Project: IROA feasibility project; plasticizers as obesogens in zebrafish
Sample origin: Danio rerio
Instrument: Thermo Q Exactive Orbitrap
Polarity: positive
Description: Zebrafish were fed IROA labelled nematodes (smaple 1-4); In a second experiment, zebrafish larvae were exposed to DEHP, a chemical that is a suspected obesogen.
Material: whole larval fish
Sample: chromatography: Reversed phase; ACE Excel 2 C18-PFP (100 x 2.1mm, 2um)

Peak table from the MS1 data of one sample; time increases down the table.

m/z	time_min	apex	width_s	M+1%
420.155	13.90	6.3e4	3	38
281.247	13.91	6.3e4	4	20
299.257	13.92	4.8e4	3	24
321.239	13.92	4.7e4	3	26
271.227	13.93	6.4e4	2	18
377.266	13.97	6.5e4	4	26
255.232	13.97	5.9e4	3	16
322.293	13.98	6.2e4	3	20
305.267	13.98	6.0e4	3	17
327.250	13.98	5.7e4	3	20
237.184	13.98	5.4e4	3	17
85.076	13.98	5.3e4	1	-
225.221	13.99	4.9e4	6	17
325.144	14.01	1.5e5	2	21
707.166	14.01	4.9e4	18	68
81.521	14.02	2.4e5	2	-
79.018	14.02	5.6e4	2	-
702.215	14.03	5.8e4	8	-
271.227	14.03	6.1e4	3	-
702.208	14.06	6.3e4	3	-
79.018	14.06	5.2e4	5	-
410.348	14.07	8.1e4	3	28
81.521	14.07	2.1e5	5	-
209.154	14.07	1.8e5	3	15
88.076	14.07	1.5e5	15	-
153.090	14.07	1.3e5	3	10
327.076	14.08	1.2e5	2	21
702.214	14.09	6.2e4	7	-
283.224	14.14	1.7e5	3	16
261.242	14.14	1.0e5	3	15
371.277	14.14	8.8e4	3	20
366.320	14.15	2.3e5	3	18
349.294	14.15	1.0e5	3	20
300.290	14.15	4.9e4	4	24
79.018	14.15	4.7e4	5	-
89.506	14.15	4.7e4	3	-
363.220	14.16	2.5e5	3	23
81.521	14.16	1.9e5	4	-
283.262	14.16	5.4e4	5	21
271.227	14.17	4.6e4	3	-
199.169	14.18	8.9e4	3	13
316.320	14.19	6.9e4	4	26
81.521	14.20	1.9e5	3	-
161.096	14.20	2.7e5	3	11
255.231	14.20	9.4e4	3	17
337.211	14.20	7.4e4	3	20
336.215	14.20	6.2e4	3	-
308.220	14.20	3.6e5	3	20
315.135	14.20	2.1e5	3	19
335.233	14.20	8.8e4	3	16
306.205	14.20	8.4e4	3	20
320.220	14.20	6.0e4	3	21
322.293	14.21	2.6e5	3	20
305.267	14.22	1.8e5	3	22
327.250	14.22	1.6e5	3	18
365.265	14.23	5.5e4	4	23
213.185	14.23	6.4e4	5	14
546.401	14.24	5.0e4	5	38
79.018	14.24	4.9e4	9	-
283.262	14.27	1.1e5	3	22
163.075	14.29	1.0e5	3	-
365.135	14.29	9.7e4	3	22
218.153	14.29	8.4e4	3	-
251.200	14.29	5.4e4	3	18
81.521	14.29	1.6e5	2	-
233.190	14.29	1.1e5	3	18
81.521	14.31	1.6e5	4	-
502.371	14.31	6.0e4	5	35
283.224	14.31	2.7e5	3	16
278.269	14.31	9.9e4	3	20
261.241	14.32	2.4e5	3	17
269.247	14.35	2.6e5	3	17
291.229	14.35	1.2e5	3	15
286.273	14.35	5.5e4	3	19
283.262	14.35	7.0e4	3	19
195.174	14.36	6.5e4	3	14
458.346	14.38	1.1e5	5	26
85.076	14.39	6.5e4	1	-
81.521	14.39	1.5e5	5	-
414.322	14.44	1.4e5	4	25
300.290	14.44	6.1e4	4	20
419.278	14.44	6.1e4	4	31
484.254	14.45	5.3e4	3	27
350.303	14.46	7.5e4	3	29
265.252	14.46	4.7e4	3	22
283.262	14.46	2.6e5	2	19
310.309	14.46	7.7e4	3	22
316.321	14.46	6.1e4	4	20
328.320	14.46	5.8e4	3	24
227.200	14.46	5.7e4	7	-
221.153	14.48	6.6e4	3	15
81.521	14.49	1.3e5	3	-
614.484	14.49	6.7e4	6	34
370.295	14.51	1.5e5	4	21
375.251	14.51	9.3e4	4	25
512.414	14.51	5.0e4	3	27
227.128	14.51	4.9e4	5	-
262.143	14.54	3.4e5	2	18
203.107	14.54	2.0e5	3	15
273.184	14.54	6.8e4	3	19
161.096	14.54	5.6e4	3	-
88.076	14.56	1.5e5	26	-
570.456	14.56	1.2e5	5	32
310.309	14.57	6.4e4	3	28
350.303	14.57	5.8e4	3	25
221.153	14.58	8.7e4	3	16
283.262	14.59	1.9e5	3	20
468.388	14.59	7.6e4	3	27
84.058	14.59	4.7e4	7	-
85.076	14.59	7.4e4	1	-
343.154	14.61	3.2e5	7	22
360.180	14.61	1.6e5	6	22
331.223	14.61	6.0e4	4	20
297.241	14.61	9.6e4	3	20
526.431	14.63	1.7e5	6	34
81.520	14.63	1.0e5	2	-
403.247	14.65	1.2e5	7	26
273.206	14.65	1.0e5	3	15
443.238	14.65	8.7e4	7	27
295.188	14.65	4.6e4	3	19
424.364	14.67	1.2e5	3	22
81.521	14.67	9.5e4	2	-
85.076	14.68	6.0e4	1	-
299.257	14.69	9.5e4	6	17
483.407	14.70	7.9e4	7	18
487.357	14.70	5.3e4	6	34
212.053	14.70	4.9e4	3	-
482.405	14.71	2.7e5	6	-
335.124	14.72	3.4e5	3	24
91.054	14.72	9.2e4	3	11
358.201	14.72	4.7e4	3	23
324.217	14.72	9.8e4	3	19
190.050	14.72	7.6e4	3	14
84.058	14.72	5.0e4	11	-
85.076	14.73	7.4e4	1	-
275.258	14.74	1.8e5	3	19
297.240	14.74	1.4e5	3	19
283.262	14.74	4.7e4	3	-
228.269	14.75	8.9e4	5	18
380.335	14.76	2.0e5	3	26
385.290	14.76	7.8e4	2	22
363.308	14.76	7.8e4	3	24
438.379	14.79	3.9e5	7	27
443.334	14.79	1.3e5	7	26
421.353	14.79	7.4e4	6	26
85.076	14.79	5.3e4	1	-
213.185	14.79	5.2e4	3	-
228.232	14.80	1.8e5	3	16
480.157	14.82	3.8e5	2	44
223.063	14.82	3.2e5	3	-
371.100	14.82	2.8e5	3	31
297.081	14.82	2.3e5	3	24
190.071	14.82	2.3e5	3	-
167.055	14.82	2.2e5	3	-
149.045	14.82	1.7e5	2	-
224.062	14.82	4.9e4	3	-
303.253	14.83	7.4e4	3	25
494.173	14.83	6.4e4	2	-
508.188	14.83	5.4e4	2	38
336.309	14.83	2.4e5	3	22
319.283	14.84	1.4e5	3	22
341.265	14.84	1.2e5	3	18
399.308	14.86	1.6e5	8	25
377.324	14.87	1.8e5	7	25
81.521	14.87	7.5e4	5	-
299.257	14.87	5.9e4	3	23
80.948	14.87	6.8e4	111	-
850.252	14.89	5.6e4	24	79
238.198	14.89	8.1e4	5	-
329.210	14.90	4.8e4	3	-
88.076	14.92	1.4e5	20	6
81.521	14.92	7.0e4	6	-
85.076	14.93	7.0e4	1	-
275.258	14.95	2.1e5	3	16
297.239	14.95	1.5e5	3	20
292.283	14.95	1.0e5	3	21
355.280	14.95	2.2e5	7	21
151.096	14.95	5.9e4	8	-
333.299	14.97	2.2e5	7	21
299.256	14.97	1.2e5	3	20
85.076	14.98	8.7e4	1	-
339.289	14.98	7.0e4	4	21
261.185	14.99	7.0e4	3	20
84.058	14.99	5.1e4	4	-
81.520	15.02	6.0e4	1	-
199.169	15.04	2.7e5	3	14
111.117	15.05	1.4e5	3	10
81.521	15.05	5.5e4	2	-
403.231	15.05	1.5e5	2	22
425.216	15.05	5.2e4	3	24
131.533	15.06	6.6e4	5	-
289.273	15.08	1.3e5	6	-
306.299	15.08	8.8e4	7	21
301.215	15.08	6.8e4	3	22
81.521	15.08	5.4e4	2	-
311.255	15.08	1.1e5	7	19
725.557	15.08	7.1e4	55	54
352.291	15.09	3.5e5	59	-
344.288	15.09	1.1e5	56	-
299.257	15.09	8.3e4	3	-
88.076	15.10	1.4e5	9	-
84.058	15.10	4.8e4	4	-
349.201	15.12	2.0e5	3	27
371.182	15.12	1.8e5	3	20
366.226	15.12	1.0e5	2	25
149.023	15.13	1.5e5	3	10
184.073	15.13	6.6e4	64	-
352.791	15.14	1.7e5	56	-
81.521	15.15	5.2e4	2	-
300.290	15.18	1.6e5	3	23
253.288	15.19	5.6e4	14	22
85.076	15.20	7.0e4	3	-
125.096	15.21	2.8e5	3	8
443.238	15.21	1.5e5	3	24
438.284	15.21	8.9e4	3	28
143.106	15.21	6.3e4	3	-
403.247	15.21	5.3e4	3	23
88.076	15.23	1.4e5	7	-
221.153	15.23	1.2e5	3	16
81.520	15.23	5.8e4	5	-
280.263	15.23	5.6e4	3	26
85.076	15.25	1.4e5	1	-
407.278	15.26	3.3e5	3	26
429.261	15.26	1.8e5	3	24
424.306	15.26	5.0e4	3	21
90.526	15.28	1.1e5	3	-
90.977	15.28	9.6e4	235	-
81.521	15.31	4.7e4	3	-
90.526	15.35	1.1e5	9	-
705.582	15.36	6.4e4	68	-
394.353	15.36	6.1e4	4	25
88.076	15.36	1.4e5	13	6
85.076	15.37	7.6e4	1	-
119.086	15.42	2.2e5	3	11
338.342	15.42	5.7e4	4	31
217.159	15.44	4.7e4	3	17
331.339	15.44	1.5e5	6	14
221.153	15.45	1.7e5	3	16
85.076	15.45	7.8e4	1	-
350.325	15.45	6.4e4	3	26
84.058	15.45	4.8e4	9	-
228.232	15.45	4.6e4	4	-
90.976	15.47	1.1e5	7	-
279.158	15.49	1.1e5	4	18
149.023	15.49	1.3e5	5	9
429.261	15.49	6.3e4	3	24
251.047	15.50	9.3e4	3	15
85.076	15.50	8.7e4	1	-
407.278	15.51	6.6e4	4	-
88.076	15.55	1.4e5	5	-
286.309	15.57	4.9e4	6	21
88.076	15.58	1.4e5	3	-
135.080	15.58	8.7e4	3	-
85.076	15.60	1.1e5	1	-
279.231	15.60	5.5e4	15	-
371.315	15.60	4.8e4	7	-
311.294	15.61	1.1e5	3	23
85.076	15.63	8.8e4	2	-
88.076	15.66	1.4e5	4	-
85.076	15.67	9.8e4	2	-
99.055	15.67	8.5e4	4	-
520.140	15.67	7.8e4	3	-
84.058	15.67	5.0e4	2	-
559.132	15.67	2.5e5	2	47
519.141	15.67	1.4e5	3	-
537.148	15.67	8.0e4	3	48
926.272	15.67	4.6e4	27	-
223.063	15.68	1.5e5	4	-
331.190	15.68	1.0e5	3	25
190.071	15.68	5.9e4	3	-
521.138	15.68	5.3e4	2	37
85.076	15.69	9.6e4	1	-
924.270	15.69	5.4e4	27	-
81.045	15.69	1.1e5	2	-
99.055	15.69	1.1e5	33	-
84.057	15.70	4.9e4	1	-
90.526	15.71	1.1e5	2	-
71.085	15.72	8.1e4	1	-
393.200	15.72	7.7e4	39	31
925.270	15.72	5.9e4	28	-
83.040	15.73	5.1e4	2	-
74.096	15.74	6.3e4	283	-
433.990	15.74	4.9e4	6	-
71.085	15.74	1.4e5	1	-
243.382	15.74	5.5e4	1	-
104.107	15.74	9.5e4	49	-
71.085	15.75	1.6e5	4	-
243.187	15.75	6.8e4	5	-
235.205	15.75	6.7e4	3	-
85.101	15.75	6.5e4	3	-
256.299	15.75	1.9e5	6	21
81.520	15.75	4.8e4	1	-
83.080	15.76	5.9e4	1	-
90.526	15.76	1.3e5	4	-
219.175	15.76	1.0e5	3	-
370.355	15.76	5.9e4	112	-
304.298	15.77	1.3e5	4	-
393.196	15.77	6.8e4	2	-
356.351	15.79	6.7e4	7	-
85.101	15.79	5.5e4	2	-
81.520	15.79	4.7e4	7	-
90.526	15.79	1.1e5	3	-
434.466	15.80	4.8e4	2	-
84.058	15.81	7.7e4	6	-
85.076	15.81	1.2e5	1	-
127.111	15.82	2.1e5	3	10
422.290	15.82	1.3e5	3	30
427.243	15.82	9.9e4	3	29
331.284	15.82	8.8e4	4	22
313.273	15.82	5.9e4	4	-
83.080	15.82	5.2e4	4	-
241.891	15.82	5.6e4	4	-
405.262	15.83	9.9e4	3	33
84.057	15.83	6.6e4	3	-
646.538	15.83	4.8e4	3	34
71.085	15.83	1.1e5	2	-
242.187	15.84	2.1e5	4	17
393.199	15.85	7.2e4	48	-
83.041	15.86	4.7e4	3	-
85.076	15.86	1.6e5	2	-
113.071	15.86	5.0e4	2	-
74.060	15.87	1.8e5	22	-
90.526	15.87	1.1e5	3	-
88.076	15.88	1.6e5	7	-
729.589	15.88	7.1e4	58	-
109.522	15.90	1.1e5	323	-
85.076	15.92	1.2e5	1	-
80.948	15.92	9.4e4	56	-
84.057	15.92	6.5e4	2	-
97.076	15.94	7.6e4	25	-
95.060	15.94	5.7e4	40	-
99.531	15.95	1.1e5	56	-
84.058	15.96	5.2e4	3	-
85.076	15.98	1.1e5	1	-
80.948	15.98	8.4e4	6	-
98.014	15.99	5.1e4	48	-
356.292	16.02	1.2e5	56	-
365.297	16.02	7.4e4	46	-
259.189	16.03	4.6e4	4	-
332.279	16.04	2.7e5	3	21
337.235	16.04	3.0e5	4	22
356.794	16.05	5.9e4	46	-
85.076	16.06	1.3e5	1	-
90.526	16.07	8.2e4	5	-
256.263	16.08	2.1e5	3	18
313.272	16.08	1.8e5	4	21
255.231	16.09	7.8e4	4	22
90.526	16.10	7.7e4	2	-
389.267	16.11	7.3e4	3	30
84.057	16.12	5.4e4	1	-
127.112	16.15	2.2e5	3	10
427.243	16.15	5.1e4	3	25
422.291	16.15	5.4e4	3	26
85.076	16.16	9.5e4	1	-
84.058	16.17	4.8e4	3	-
282.279	16.17	1.5e5	4	21
74.060	16.18	1.5e5	2	-
85.076	16.19	1.4e5	1	-
88.076	16.20	1.4e5	17	-
453.242	16.21	9.5e4	89	-
74.060	16.24	1.5e5	7	-
90.976	16.26	1.3e5	46	-
85.076	16.27	1.9e5	1	-
81.045	16.27	1.5e5	1	-
84.058	16.28	5.1e4	6	-
452.240	16.28	2.9e5	98	-
85.076	16.30	1.0e5	1	-
90.526	16.30	6.8e4	3	-
84.058	16.33	4.8e4	8	-
434.464	16.33	4.8e4	2	-
85.076	16.35	1.4e5	1	-
99.055	16.35	1.3e5	11	-
446.339	16.35	5.6e4	25	-
467.317	16.38	3.8e5	23	29
462.360	16.38	2.6e5	22	29
445.334	16.38	1.9e5	24	-
85.076	16.40	9.3e4	2	-
90.526	16.42	7.1e4	3	-
85.076	16.45	1.2e5	2	-
88.076	16.45	1.4e5	8	-
99.055	16.48	7.2e4	8	-
179.070	16.49	5.7e4	3	-
85.076	16.52	7.9e4	1	-
90.526	16.56	7.7e4	9	-
88.076	16.61	1.5e5	6	-
85.076	16.62	7.3e4	1	-
436.340	16.62	8.0e4	6	-
71.086	16.62	6.0e4	6	-
415.271	16.62	4.7e4	5	-
84.058	16.62	4.6e4	36	-
150.026	16.62	6.6e4	6	-
279.158	16.63	1.5e5	7	-
90.526	16.63	7.4e4	3	-
167.033	16.65	6.4e4	6	-
422.327	16.65	5.4e4	5	-
633.149	16.70	2.5e5	3	60
371.100	16.70	1.9e5	3	31
223.063	16.70	1.6e5	3	-
445.120	16.70	1.1e5	3	47
90.526	16.75	8.1e4	14	-
